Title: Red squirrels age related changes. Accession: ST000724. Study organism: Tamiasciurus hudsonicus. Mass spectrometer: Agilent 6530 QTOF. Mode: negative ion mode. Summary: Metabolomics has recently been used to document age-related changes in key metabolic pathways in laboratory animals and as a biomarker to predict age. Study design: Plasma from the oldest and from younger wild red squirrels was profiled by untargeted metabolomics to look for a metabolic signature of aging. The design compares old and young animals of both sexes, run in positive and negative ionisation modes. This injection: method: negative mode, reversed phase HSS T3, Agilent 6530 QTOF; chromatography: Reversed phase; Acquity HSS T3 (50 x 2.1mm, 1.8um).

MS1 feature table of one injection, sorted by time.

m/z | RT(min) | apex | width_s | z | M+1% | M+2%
265.148 | 21.41 | 7.5e3 | 16 | 1 | 18 | -
502.273 | 21.41 | 1.9e3 | 3 | - | - | -
197.155 | 21.41 | 1.7e3 | 4 | - | - | -
337.238 | 21.43 | 2.1e3 | 4 | 1 | 30 | -
669.277 | 21.43 | 2.0e3 | 5 | 1 | 29 | -
658.361 | 21.44 | 2.2e3 | 4 | 1 | 41 | -
267.196 | 21.45 | 5.5e3 | 3 | 1 | 19 | -
611.380 | 21.46 | 2.5e3 | 9 | 1 | 41 | -
339.215 | 21.46 | 1.9e3 | 9 | - | - | -
367.248 | 21.46 | 1.8e3 | 7 | 1 | 34 | -
485.310 | 21.46 | 1.6e3 | 20 | - | - | -
533.331 | 21.46 | 1.6e3 | 8 | - | - | -
445.261 | 21.47 | 4.4e3 | 4 | 1 | 32 | 23
134.893 | 21.47 | 4.3e3 | 45 | - | - | -
512.272 | 21.48 | 4.3e3 | 8 | 1 | 36 | -
315.165 | 21.48 | 2.9e3 | 4 | - | - | -
331.192 | 21.50 | 3.8e3 | 5 | - | - | -
389.199 | 21.52 | 5.9e3 | 4 | 1 | 26 | -
299.218 | 21.52 | 2.9e3 | 6 | - | - | -
385.202 | 21.52 | 2.7e3 | 5 | - | - | -
164.926 | 21.52 | 1.6e3 | 13 | - | - | -
379.170 | 21.53 | 1.9e3 | 2 | - | - | -
411.178 | 21.53 | 1.5e3 | 4 | - | - | -
376.208 | 21.54 | 2.0e3 | 6 | - | - | -
329.189 | 21.54 | 2.0e3 | 5 | - | - | -
475.326 | 21.55 | 6.4e3 | 3 | 1 | 32 | -
248.960 | 21.55 | 1.7e3 | 15 | - | - | -
361.203 | 21.55 | 1.6e3 | 3 | - | - | -
343.995 | 21.55 | 1.4e3 | 30 | - | - | -
276.160 | 21.55 | 1.9e3 | 4 | - | - | -
621.330 | 21.57 | 4.3e3 | 4 | 1 | 43 | -
269.213 | 21.57 | 3.2e3 | 4 | 1 | 23 | -
753.404 | 21.57 | 1.8e3 | 7 | - | - | -
243.196 | 21.59 | 9.0e3 | 4 | 1 | 17 | -
309.207 | 21.59 | 7.4e3 | 3 | 1 | 21 | -
479.337 | 21.59 | 7.0e3 | 4 | 1 | 31 | 12
591.462 | 21.59 | 4.1e3 | 3 | - | - | -
420.094 | 21.59 | 2.9e3 | 5 | - | - | -
421.101 | 21.59 | 2.4e3 | 5 | - | - | -
644.374 | 21.59 | 2.3e3 | 3 | 1 | 64 | 27
675.412 | 21.59 | 2.3e3 | 3 | - | - | -
665.380 | 21.59 | 2.0e3 | 4 | 1 | 42 | -
379.174 | 21.59 | 1.6e3 | 4 | - | - | -
749.420 | 21.59 | 1.5e3 | 3 | - | - | -
357.205 | 21.59 | 1.5e3 | 8 | - | - | -
395.154 | 21.60 | 7.4e3 | 5 | 1 | 37 | 18
431.203 | 21.60 | 6.1e3 | 5 | 1 | 26 | -
681.430 | 21.60 | 4.8e3 | 4 | 1 | 40 | -
378.152 | 21.60 | 4.4e3 | 5 | - | - | -
425.185 | 21.60 | 4.0e3 | 5 | - | - | -
671.403 | 21.60 | 3.6e3 | 3 | 1 | 35 | 45
405.265 | 21.60 | 3.6e3 | 4 | 1 | 39 | 28
421.172 | 21.60 | 3.0e3 | 4 | - | - | -
422.093 | 21.60 | 2.4e3 | 5 | - | - | -
931.660 | 21.60 | 2.4e3 | 3 | 1 | 66 | -
493.173 | 21.60 | 1.7e3 | 5 | - | - | -
436.155 | 21.60 | 1.4e3 | 4 | - | - | -
414.129 | 21.60 | 2.9e3 | 5 | - | - | -
423.098 | 21.60 | 2.2e3 | 5 | - | - | -
499.190 | 21.60 | 1.8e3 | 6 | 1 | 38 | -
529.207 | 21.61 | 2.7e3 | 5 | 1 | 29 | -
651.378 | 21.61 | 1.5e3 | 4 | 1 | 45 | -
489.161 | 21.61 | 1.5e3 | 5 | - | - | -
527.194 | 21.63 | 6.8e3 | 4 | 1 | 37 | -
762.530 | 21.63 | 6.8e3 | 3 | 1 | 52 | -
562.316 | 21.63 | 4.5e3 | 6 | - | - | -
469.259 | 21.63 | 4.4e3 | 3 | 1 | 23 | -
659.145 | 21.63 | 3.3e3 | 4 | 1 | 50 | -
563.171 | 21.63 | 2.0e3 | 4 | 1 | 53 | 37
914.576 | 21.64 | 2.3e3 | 4 | 1 | 54 | -
580.287 | 21.65 | 8.7e3 | 4 | 1 | 30 | 11
979.599 | 21.65 | 3.0e3 | 3 | 1 | 49 | -
570.258 | 21.65 | 2.9e3 | 4 | - | - | -
584.231 | 21.65 | 2.3e3 | 3 | - | - | -
452.281 | 21.65 | 2.2e3 | 4 | - | - | -
648.275 | 21.65 | 2.0e3 | 4 | 1 | 37 | -
365.143 | 21.65 | 1.6e3 | 10 | - | - | -
432.312 | 21.66 | 7.6e3 | 4 | - | - | -
180.972 | 21.66 | 1.6e3 | 12 | - | - | -
435.309 | 21.67 | 4.4e3 | 4 | 1 | 28 | -
586.315 | 21.68 | 9.1e3 | 3 | 1 | 38 | 12
475.296 | 21.68 | 2.7e3 | 4 | - | - | -
576.289 | 21.68 | 1.8e3 | 4 | - | - | -
563.318 | 21.68 | 1.6e3 | 5 | - | - | -
335.221 | 21.69 | 2.6e3 | 17 | 1 | 21 | -
365.145 | 21.69 | 1.9e3 | 3 | - | - | -
501.309 | 21.69 | 1.8e3 | 8 | - | - | -
487.323 | 21.70 | 3.4e3 | 5 | - | - | -
427.263 | 21.70 | 6.4e3 | 4 | 1 | 28 | 36
783.579 | 21.70 | 2.5e3 | 3 | 1 | 65 | -
341.263 | 21.70 | 1.4e3 | 4 | - | - | -
459.274 | 21.71 | 6.6e3 | 4 | 1 | 27 | -
402.154 | 21.71 | 4.6e3 | 11 | - | - | -
661.446 | 21.71 | 4.2e3 | 3 | - | - | -
301.217 | 21.71 | 2.7e3 | 4 | 1 | 20 | -
320.389 | 21.71 | 1.9e3 | 7 | - | - | -
497.324 | 21.71 | 1.4e3 | 4 | - | - | -
394.148 | 21.71 | 1.4e3 | 4 | - | - | -
455.210 | 21.72 | 2.9e3 | 9 | 1 | 32 | -
455.334 | 21.72 | 2.8e3 | 5 | 1 | 29 | -
498.268 | 21.72 | 2.6e3 | 2 | - | - | -
444.096 | 21.72 | 2.1e3 | 11 | - | - | -
812.544 | 21.72 | 2.0e3 | 4 | 1 | 55 | -
403.165 | 21.72 | 1.8e3 | 2 | - | - | -
341.212 | 21.72 | 1.6e3 | 3 | - | - | -
528.284 | 21.73 | 5.1e3 | 4 | - | - | -
499.304 | 21.73 | 1.8e3 | 2 | - | - | -
530.288 | 21.73 | 1.7e3 | 5 | - | - | -
611.380 | 21.74 | 3.5e3 | 5 | 1 | 38 | -
606.303 | 21.74 | 1.9e3 | 4 | - | - | -
467.310 | 21.74 | 1.4e3 | 5 | - | - | -
527.195 | 21.75 | 9.1e3 | 4 | 1 | 37 | 10
659.147 | 21.75 | 7.1e3 | 4 | 1 | 48 | 13
223.170 | 21.75 | 6.7e3 | 4 | 1 | 15 | -
563.172 | 21.75 | 3.5e3 | 3 | 1 | 38 | -
401.190 | 21.75 | 2.6e3 | 14 | - | - | -
102.953 | 21.75 | 1.6e3 | 13 | - | - | -
365.142 | 21.75 | 2.3e3 | 14 | - | - | -
323.223 | 21.76 | 4.1e3 | 8 | 1 | 20 | -
445.099 | 21.76 | 1.7e3 | 17 | - | - | -
322.239 | 21.76 | 1.5e3 | 8 | - | - | -
451.302 | 21.77 | 2.5e3 | 4 | - | - | -
288.620 | 21.77 | 1.8e3 | 39 | - | - | -
513.293 | 21.77 | 1.6e3 | 9 | - | - | -
299.221 | 21.78 | 2.7e3 | 3 | - | - | -
407.274 | 21.78 | 2.0e3 | 4 | - | - | -
531.296 | 21.78 | 1.5e3 | 5 | - | - | -
411.216 | 21.79 | 4.9e3 | 11 | 1 | 25 | -
426.153 | 21.79 | 1.8e3 | 11 | - | - | -
247.170 | 21.79 | 1.4e3 | 6 | - | - | -
299.153 | 21.80 | 4.2e3 | 19 | - | - | -
482.299 | 21.80 | 2.8e3 | 3 | 1 | 39 | -
443.154 | 21.80 | 2.2e3 | 11 | - | - | -
521.250 | 21.80 | 1.4e3 | 9 | 1 | 48 | -
459.273 | 21.80 | 7.5e3 | 3 | 1 | 32 | -
552.287 | 21.80 | 7.0e3 | 6 | 1 | 38 | 38
783.578 | 21.80 | 4.0e3 | 2 | 1 | 49 | -
630.306 | 21.80 | 2.6e3 | 6 | 1 | 36 | -
908.603 | 21.80 | 2.4e3 | 3 | 1 | 60 | -
381.257 | 21.80 | 2.0e3 | 14 | - | - | -
711.519 | 21.81 | 4.7e3 | 3 | 1 | 52 | -
733.503 | 21.81 | 1.9e3 | 3 | 1 | 56 | -
357.203 | 21.82 | 1.1e4 | 7 | - | - | -
836.543 | 21.82 | 4.2e3 | 4 | 1 | 52 | -
381.204 | 21.82 | 3.2e3 | 11 | - | - | -
301.218 | 21.82 | 2.6e3 | 3 | - | - | -
438.128 | 21.82 | 2.5e3 | 9 | - | - | -
467.297 | 21.82 | 2.4e3 | 2 | 1 | 33 | -
407.269 | 21.82 | 2.4e3 | 5 | - | - | -
770.529 | 21.82 | 1.9e3 | 3 | 1 | 47 | -
932.601 | 21.82 | 1.8e3 | 3 | 1 | 78 | -
757.496 | 21.82 | 1.5e3 | 4 | 1 | 58 | -
576.287 | 21.83 | 1.0e4 | 3 | 1 | 33 | 37
321.235 | 21.83 | 9.2e3 | 13 | - | - | -
860.544 | 21.83 | 8.3e3 | 3 | - | - | -
661.445 | 21.83 | 6.1e3 | 3 | 1 | 49 | 18
685.444 | 21.83 | 2.8e3 | 7 | 1 | 45 | -
919.554 | 21.83 | 2.6e3 | 3 | 1 | 64 | -
489.302 | 21.83 | 2.3e3 | 2 | - | - | -
436.200 | 21.83 | 1.7e3 | 4 | - | - | -
478.163 | 21.83 | 1.6e3 | 5 | - | - | -
895.558 | 21.83 | 1.4e3 | 4 | - | - | -
473.167 | 21.83 | 1.4e3 | 4 | - | - | -
474.263 | 21.84 | 6.3e3 | 5 | - | - | -
654.303 | 21.84 | 3.6e3 | 4 | 1 | 39 | -
446.228 | 21.84 | 2.9e3 | 5 | - | - | -
199.170 | 21.85 | 1.1e4 | 3 | 1 | 14 | -
487.322 | 21.85 | 4.3e3 | 4 | - | - | -
267.159 | 21.85 | 3.3e3 | 3 | - | - | -
990.572 | 21.85 | 3.0e3 | 3 | 1 | 67 | -
828.503 | 21.85 | 2.7e3 | 3 | 1 | 50 | -
966.570 | 21.85 | 1.8e3 | 3 | 1 | 61 | -
245.176 | 21.85 | 1.6e3 | 3 | - | - | -
485.233 | 21.85 | 4.7e3 | 4 | 1 | 29 | -
899.517 | 21.85 | 3.5e3 | 2 | 1 | 53 | -
507.216 | 21.85 | 3.2e3 | 4 | 1 | 42 | 44
328.099 | 21.85 | 1.9e3 | 4 | - | - | -
549.181 | 21.85 | 1.8e3 | 3 | - | - | -
110.976 | 21.85 | 1.7e3 | 46 | - | - | -
585.231 | 21.85 | 1.6e3 | 4 | - | - | -
329.126 | 21.85 | 1.5e3 | 3 | - | - | -
318.069 | 21.85 | 1.5e3 | 4 | - | - | -
498.264 | 21.86 | 1.1e4 | 3 | - | - | -
239.165 | 21.86 | 3.2e3 | 3 | - | - | -
556.323 | 21.86 | 1.8e3 | 5 | - | - | -
526.315 | 21.87 | 9.5e3 | 4 | 1 | 31 | -
284.223 | 21.87 | 6.0e3 | 3 | - | - | -
516.289 | 21.87 | 2.3e3 | 4 | - | - | -
223.170 | 21.87 | 1.8e3 | 5 | - | - | -
369.242 | 21.87 | 1.5e3 | 5 | - | - | -
333.220 | 21.88 | 3.6e3 | 6 | 1 | 18 | -
243.197 | 21.88 | 3.4e3 | 3 | - | - | -
365.231 | 21.88 | 3.3e3 | 8 | 1 | 18 | -
942.569 | 21.88 | 2.3e3 | 3 | 1 | 46 | -
455.217 | 21.89 | 2.2e3 | 3 | - | - | -
871.551 | 21.89 | 1.4e3 | 4 | - | - | -
606.304 | 21.90 | 1.1e4 | 3 | 1 | 31 | 9
596.276 | 21.90 | 4.0e3 | 3 | - | - | -
624.262 | 21.90 | 2.8e3 | 5 | 1 | 40 | -
674.293 | 21.90 | 2.7e3 | 3 | 1 | 38 | -
